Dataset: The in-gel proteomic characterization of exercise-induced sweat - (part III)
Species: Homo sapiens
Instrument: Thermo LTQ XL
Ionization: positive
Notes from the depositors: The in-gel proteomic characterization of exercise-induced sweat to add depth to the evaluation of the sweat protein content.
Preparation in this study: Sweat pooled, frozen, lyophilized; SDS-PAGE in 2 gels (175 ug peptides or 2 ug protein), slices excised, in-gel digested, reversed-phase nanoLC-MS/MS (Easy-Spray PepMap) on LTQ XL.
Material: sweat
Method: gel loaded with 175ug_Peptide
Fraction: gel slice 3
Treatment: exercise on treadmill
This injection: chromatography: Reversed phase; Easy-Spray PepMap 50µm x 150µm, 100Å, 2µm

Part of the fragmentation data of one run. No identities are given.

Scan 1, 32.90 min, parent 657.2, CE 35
**below 10%** 365.4	472.3	499.5	528.3	542.5	543.2	562.2	568.4	578.5	580.6	581.6	582.7	583.9	595.4	603.5	610.6	611.6	620.8	621.7	625.9	627.0	634.5	641.2
**10-50%** 274.1	292.0	562.9	563.7	612.9	629.8	636.9	639.4	640.2	647.7
**above 50% of base peak** 204.1	366.0	638.6

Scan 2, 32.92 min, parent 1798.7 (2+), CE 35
**below 10%** 1580.0
**above 50% of base peak** 1653.4

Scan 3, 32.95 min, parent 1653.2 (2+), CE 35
**below 10%** 951.8	993.2	996.4	1005.4	1044.0	1107.9	1227.5	1235.9	1308.2	1309.1	1372.3	1389.2	1390.9	1418.4	1443.8	1471.7	1491.4	1552.3	1579.9	1626.7	1901.8	1902.8
**10-50%** 1053.3	1126.4	1154.8	1316.8	1389.9	1397.6	1398.3	1499.1	1499.9	1571.7	1572.5	1581.3
**above 50% of base peak** 1470.8	1580.5

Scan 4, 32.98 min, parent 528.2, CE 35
**below 10%** 167.9	186.1	382.3	408.2	412.3	413.8	455.5	466.2	467.6	468.6	481.4	483.3	485.0	497.4	499.2	500.0	501.0	518.1	518.9
**10-50%** 204.1	324.1	366.1	396.9	426.2	433.8	434.8	451.9	482.3	484.1	491.8	492.5	507.8	509.2	511.2	527.8
**above 50% of base peak** 510.1

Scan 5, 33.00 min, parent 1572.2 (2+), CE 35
**below 10%** 993.2	1005.2	1005.9	1053.0	1155.4	1227.5	1228.4	1308.6	1309.2	1363.2	1371.5	1380.6	1398.2	1419.1	1470.6	1471.2	1475.5	1491.7	1498.7	1545.4	1546.1	1554.8	1901.8	1903.0
**10-50%** 1053.6	1126.4	1154.6	1235.5	1236.1	1316.5	1317.2	1389.5	1390.3	1418.2	1490.9
**above 50% of base peak** 1499.5

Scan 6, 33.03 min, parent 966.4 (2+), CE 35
**below 10%** 388.3	452.2	604.4	638.4	657.2	700.5	788.6	830.5	847.5	940.4	1143.7	1214.5	1258.6	1405.7	1785.7
**10-50%** 397.1	528.0	562.2	580.9	718.4	772.2	796.9	797.6	828.5	829.6	846.5	861.7	948.9	1161.6	1275.6	1276.7	1330.6	1404.7
**above 50% of base peak** 603.4	1160.6	1329.6

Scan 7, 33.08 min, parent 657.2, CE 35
**below 10%** 292.1	365.6	397.1	519.8	527.5	528.5	529.4	563.0	563.8	567.3	576.5	583.2	591.9	593.2	594.2	595.2	598.7	601.2	612.7	628.2	629.6	636.9	640.5
**10-50%** 204.2	274.1	542.7	602.2	603.1	611.8	620.9	648.4
**above 50% of base peak** 366.2	610.9	638.6	639.5	647.5

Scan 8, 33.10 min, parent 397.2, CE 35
**below 10%** 351.1	353.1	369.2	378.4	380.1
**10-50%** 183.1	210.9	379.1
**above 50% of base peak** 187.1

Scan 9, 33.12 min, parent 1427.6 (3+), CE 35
**below 10%** 1126.2	1184.3	1234.5	1237.0	1281.8	1299.6	1321.4	1332.4	1357.0	1391.8	1410.6	1499.3	1580.4	1584.7	1585.9	1717.4	1739.7	1799.2	1835.8	1995.0
**10-50%** 1224.3	1330.1	1409.5	1572.4	1653.9	1666.2	1667.0	1667.9	1731.6	1798.6	1812.1	1812.9	1849.8
**above 50% of base peak** 1233.2	1330.7	1653.2

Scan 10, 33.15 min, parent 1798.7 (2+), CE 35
**below 10%** 1470.5	1654.7
**10-50%** 1653.8
**above 50% of base peak** 1653.1

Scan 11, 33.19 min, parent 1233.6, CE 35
**below 10%** 463.2	464.3	532.1	605.2	606.2	610.3	623.2	655.4	679.2	726.3	741.3	752.3	753.3	768.4	818.4	888.3	889.4	905.3	960.5	1142.5	1214.9
**10-50%** 611.3	770.2	915.4	933.3	1215.8
**above 50% of base peak** 1216.6

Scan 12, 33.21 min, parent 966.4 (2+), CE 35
**below 10%** 388.3	396.6	452.1	657.3	772.1	788.5	852.8	861.5	940.5	1142.6	1143.6	1196.5	1214.5	1258.7	1276.6	1330.6	1657.7	1785.7
**10-50%** 397.2	528.0	562.2	581.0	603.4	700.3	718.5	797.2	828.6	829.4	846.5	947.8	948.7	1161.7	1275.6	1404.7
**above 50% of base peak** 1160.6	1329.5

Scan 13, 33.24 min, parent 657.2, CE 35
**below 10%** 292.1	472.4	520.0	521.0	539.1	542.7	566.1	567.6	577.1	581.3	583.2	592.5	594.5	613.2	627.8	629.5	630.4	634.1	635.0
**10-50%** 204.1	274.0	563.0	593.5	601.6	602.5	603.6	612.0	620.8	639.3	640.1	649.0
**above 50% of base peak** 366.1	611.0	638.6	647.2	648.0

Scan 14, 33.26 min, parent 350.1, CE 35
**below 10%** 136.1	331.3	332.2
**10-50%** 278.1
**above 50% of base peak** 207.1	235.0	279.1

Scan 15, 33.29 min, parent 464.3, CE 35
**below 10%** 185.0	186.1	204.0	233.1	261.1	283.3	300.1	318.2	377.2	427.9	447.3
**10-50%** 301.2	336.1	429.2
**above 50% of base peak** 446.2

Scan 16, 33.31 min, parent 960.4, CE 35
**below 10%** 283.2	614.4	615.4	632.4	680.4	726.3	822.3	846.1	866.1	892.9	900.8	903.4	906.1	915.0	927.6	929.5	930.8	931.6	939.7	948.4
**10-50%** 301.3	464.3	497.2	611.4	660.3	911.5	913.9	923.6	924.5	928.6	932.7	938.2	941.0	943.4
**above 50% of base peak** 941.7	942.4

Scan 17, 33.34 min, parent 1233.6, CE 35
**below 10%** 463.2	464.3	605.2	606.2	610.2	655.2	726.5	741.3	752.2	753.3	768.3	818.3	820.3	888.3	889.5	905.2	960.5	1142.5	1198.4
**10-50%** 611.3	770.5	915.3	933.4	1215.7
**above 50% of base peak** 1216.6

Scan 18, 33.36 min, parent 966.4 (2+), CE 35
**below 10%** 388.2	452.0	604.4	657.2	702.9	788.6	830.5	847.5	861.4	940.4	1142.6	1143.6	1214.5	1786.7
**10-50%** 397.0	528.1	562.2	581.0	603.4	700.4	718.4	772.2	796.9	797.5	828.5	829.5	846.5	852.8	948.8	1161.7	1275.6	1276.6	1330.6	1404.6
**above 50% of base peak** 1160.6	1329.6

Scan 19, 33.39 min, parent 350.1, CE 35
**below 10%** 136.1	307.2	331.1
**10-50%** 234.5	278.1	332.0
**above 50% of base peak** 207.1	235.2	279.1

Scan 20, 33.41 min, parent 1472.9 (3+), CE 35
**below 10%** 1034.3	1035.0	1054.7	1073.5	1108.9	1117.3	1127.5	1191.1	1209.6	1237.0	1279.3	1310.4	1319.3	1359.0	1360.4	1374.6	1377.3	1415.6	1437.4	1445.6	1454.5	1455.3	1456.8	1808.0	1950.5
**10-50%** 1135.9	1136.7	1208.8	1237.8	1318.5	1366.9	1376.0	1390.9	1391.8	1400.4
**above 50% of base peak** 1399.6

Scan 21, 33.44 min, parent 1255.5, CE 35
**below 10%** 1036.4	1147.5	1220.4	1221.0	1236.4
**10-50%** 505.4	633.5	645.3	1109.6	1110.7	1237.6
**above 50% of base peak** 1127.5	1238.6

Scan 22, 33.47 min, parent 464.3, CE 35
**below 10%** 186.1	204.1	233.0	261.1	283.2	300.3	336.2	377.2	428.2
**10-50%** 301.2	429.2	447.2
**above 50% of base peak** 446.1

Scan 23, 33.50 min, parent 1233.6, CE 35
**below 10%** 464.3	471.3	605.2	610.2	623.1	655.2	679.2	726.4	741.4	752.3	753.2	768.2	888.3	889.5	905.3	915.4	960.4	1142.5
**10-50%** 611.4	770.3	933.3	1215.1
**above 50% of base peak** 1216.3

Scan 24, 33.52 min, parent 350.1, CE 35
**below 10%** 136.1	307.1	331.4	332.9
**10-50%** 278.1	332.1
**above 50% of base peak** 207.0	234.9	279.2

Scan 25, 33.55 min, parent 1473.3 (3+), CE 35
**below 10%** 624.0	893.6	1007.2	1054.4	1117.1	1127.8	1227.4	1238.2	1280.7	1298.9	1311.3	1366.5	1382.1	1390.8	1403.7	1412.9	1451.1	1453.6	1455.3	1750.9
**10-50%** 1026.3	1115.5	1126.6	1136.7	1156.8	1209.0	1237.4	1279.2	1301.8	1310.5	1391.9	1454.6
**above 50% of base peak** 1135.9	1318.5	1399.5	1400.2

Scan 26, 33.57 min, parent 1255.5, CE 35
**below 10%** 505.3	1036.6	1219.8	1236.8
**10-50%** 633.3	645.4	1109.4	1110.6	1147.5	1220.6	1237.6
**above 50% of base peak** 1127.5	1238.5

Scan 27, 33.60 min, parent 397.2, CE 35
**below 10%** 297.0	302.9	325.1	339.1	351.2	352.2	354.0	356.0	361.0	368.4	377.1	388.0	397.3
**10-50%** 183.0	210.5	211.1	353.1	369.3	378.4	379.9
**above 50% of base peak** 187.1	379.1

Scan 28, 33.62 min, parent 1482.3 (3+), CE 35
**below 10%** 524.4	948.7	1222.5	1328.6	1392.6	1399.5	1401.5	1404.3	1412.9	1667.8	1814.8	1895.9
**10-50%** 945.5	989.6	994.5	1234.8	1247.9	1270.7	1287.8	1288.5	1379.7	1386.1	1400.2	1438.9	1446.5	1450.5	1455.2	1464.8	1466.0	1581.6	1604.1	1662.0	1735.6	1749.1	1895.3
**above 50% of base peak** 1385.4

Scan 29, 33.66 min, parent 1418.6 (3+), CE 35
**below 10%** 657.0	761.2	890.2	1053.1	1060.3	1126.1	1198.5	1207.4	1223.7	1227.7	1236.1	1296.1	1304.0	1311.7	1385.3	1458.0	1499.2	1717.5	1763.3	1835.4	1870.9
**10-50%** 1272.1	1320.6	1321.5	1331.3	1368.9	1381.5	1382.4	1391.0	1400.6	1571.5	1572.3	1652.2	1798.7
**above 50% of base peak** 1399.5	1653.3

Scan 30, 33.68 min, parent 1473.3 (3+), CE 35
**below 10%** 1009.2	1034.3	1036.9	1054.0	1055.1	1076.7	1128.3	1129.3	1148.2	1191.3	1209.1	1216.6	1278.6	1301.7	1310.3	1319.4	1327.8	1350.4	1357.0	1361.3	1368.3	1375.7	1376.3	1380.8	1382.7	1455.7	1814.0	1881.3
**10-50%** 1237.6	1297.3	1318.7	1391.6	1400.2	1454.7
**above 50% of base peak** 1136.2	1399.6

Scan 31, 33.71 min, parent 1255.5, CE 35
**below 10%** 505.3	573.2	645.2	1036.5	1092.8	1147.7	1191.9	1218.7	1220.5	1234.2
**10-50%** 633.5	1109.7	1110.5	1236.8	1237.7
**above 50% of base peak** 1127.5	1238.6

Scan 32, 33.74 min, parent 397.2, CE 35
**below 10%** 210.4	283.1	303.0	325.2	336.3	339.1	339.9	351.1	352.3	354.0	355.8	361.0	366.8	376.8	396.8
**10-50%** 183.2	211.0	353.2	369.1	379.9
**above 50% of base peak** 187.1	378.8

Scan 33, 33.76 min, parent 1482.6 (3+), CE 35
**10-50%** 570.5	898.4	1065.0	1138.8	1146.6	1229.5	1239.0	1251.8	1258.6	1287.5	1288.5	1305.3	1320.5	1353.0	1366.6	1375.9	1386.0	1401.6	1402.6	1408.9	1436.9	1445.2	1446.4	1457.3	1460.2	1465.4	1520.0	1556.8	1584.7	1667.7	1858.9	1967.5
**above 50% of base peak** 1385.4	1409.7	1455.5	1464.4

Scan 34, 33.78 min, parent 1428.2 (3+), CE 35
**below 10%** 1126.0	1184.3	1186.4	1208.9	1223.6	1234.2	1299.7	1359.6	1379.0	1391.5	1398.0	1400.1	1410.7	1586.1	1652.8	1654.5	1683.5	1725.6	1752.8	1768.1	1776.0	1798.5	1800.6	1849.8	1873.2
**10-50%** 1232.7	1409.4	1572.0	1653.5	1666.0	1666.9	1667.7	1812.0	1812.8
**above 50% of base peak** 1233.4	1330.3

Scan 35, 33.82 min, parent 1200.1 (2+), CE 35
**10-50%** 746.5	900.4	1091.7	1109.3	1127.0	1162.6	1169.4	1181.9	1182.6	1220.5	1238.5	1290.7	1291.4	1309.5	1391.9	1392.7	1410.5	1430.5	1445.5	1448.7	1463.5	1464.5	1481.6	1482.7	1534.5	1552.6	1577.8	1635.7	1653.5	1706.7	1807.8
**above 50% of base peak** 847.6	918.5	989.8	1090.6	1161.6

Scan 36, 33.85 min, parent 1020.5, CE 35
**below 10%** 443.2	571.2	669.7	775.4	888.6	905.4	947.8	956.4	975.0	984.7	985.5	992.9	996.7	1001.4
**10-50%** 389.2	488.2	670.4	688.4	739.4	757.3	803.5	852.3	870.4	1002.3	1003.3
**above 50% of base peak** 820.3

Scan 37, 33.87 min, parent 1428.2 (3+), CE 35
**below 10%** 1062.8	1126.0	1149.4	1251.5	1281.5	1282.2	1315.6	1318.8	1332.2	1365.2	1379.6	1383.5	1391.4	1393.4	1403.6	1585.6	1655.7	1731.6	1798.8	1811.7	1948.5
**10-50%** 1184.8	1224.0	1233.8	1329.5	1409.5	1410.6	1572.2	1594.1	1653.3	1666.8	1812.8	1849.4
**above 50% of base peak** 1232.9	1330.5	1667.8

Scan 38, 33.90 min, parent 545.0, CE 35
**below 10%** 184.1	357.1	386.2	397.1	431.1	456.0	483.1	485.0	487.0	500.3	501.1	507.0	516.3	517.2	518.8	523.9	530.0	534.9	536.0	544.7
**10-50%** 384.0	451.0	509.1	525.1	526.3	528.1
**above 50% of base peak** 356.0	527.1

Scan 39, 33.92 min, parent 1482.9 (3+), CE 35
**10-50%** 712.5	855.8	989.5	992.9	1050.8	1064.0	1065.0	1077.0	1113.0	1129.1	1137.5	1147.0	1247.0	1297.9	1299.0	1368.4	1375.9	1385.5	1388.8	1401.7	1409.0	1423.8	1425.0	1428.5	1438.4	1446.5	1453.0	1463.6	1523.9	1857.5	1860.2
**above 50% of base peak** 1288.4	1384.9	1422.5	1440.0	1464.5

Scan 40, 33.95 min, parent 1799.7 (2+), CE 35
**below 10%** 1240.1	1666.3
**above 50% of base peak** 1653.2
